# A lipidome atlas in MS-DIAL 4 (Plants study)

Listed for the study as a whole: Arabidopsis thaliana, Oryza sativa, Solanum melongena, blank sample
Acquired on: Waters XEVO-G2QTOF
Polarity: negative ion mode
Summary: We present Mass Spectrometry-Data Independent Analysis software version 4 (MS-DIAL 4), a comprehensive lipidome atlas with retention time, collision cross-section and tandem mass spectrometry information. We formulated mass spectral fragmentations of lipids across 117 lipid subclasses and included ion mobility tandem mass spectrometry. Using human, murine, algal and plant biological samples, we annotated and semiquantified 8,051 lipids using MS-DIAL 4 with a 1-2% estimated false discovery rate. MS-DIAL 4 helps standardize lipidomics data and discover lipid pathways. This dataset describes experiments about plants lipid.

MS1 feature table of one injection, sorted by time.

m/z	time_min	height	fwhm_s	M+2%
190.929	0.41	7.3e2	3	-
206.973	0.42	1.3e3	5	-
213.149	0.43	1.4e3	4	-
178.978	0.43	9.7e2	5	-
178.842	0.44	2.6e3	40	-
256.954	0.44	7.9e2	6	-
221.842	0.47	7.8e2	1	-
255.822	0.49	8.0e2	10	-
144.924	0.49	7.7e2	11	-
221.845	0.51	7.6e2	2	-
158.976	0.52	9.7e2	5	-
219.846	0.54	1.3e3	41	-
257.820	0.57	8.1e2	9	-
144.920	0.64	8.7e2	2	-
206.971	0.64	8.5e2	7	-
221.842	0.66	9.6e2	5	-
206.974	0.68	1.1e3	3	-
219.844	0.71	1.1e3	4	-
221.841	0.74	8.4e2	2	-
255.822	0.77	8.7e2	16	-
158.975	0.89	1.2e3	18	-
180.839	0.89	1.1e3	11	-
255.822	0.93	7.9e2	7	-
180.839	0.96	9.4e2	8	-
178.842	1.09	2.2e3	36	-
221.844	1.10	9.0e2	3	-
257.821	1.19	7.3e2	3	-
721.367	1.24	9.4e2	6	-
180.840	1.26	1.0e3	24	-
221.842	1.29	7.6e2	7	-
311.170	1.30	7.3e2	5	-
219.845	1.31	1.4e3	22	-
257.821	1.37	9.1e2	3	-
255.822	1.39	9.0e2	22	-
221.841	1.43	8.8e2	7	-
144.923	1.43	1.1e3	17	-
560.315	1.49	8.6e2	2	-
176.843	1.51	1.6e3	26	-
559.313	1.52	2.9e3	3	-
325.180	1.52	8.0e2	2	-
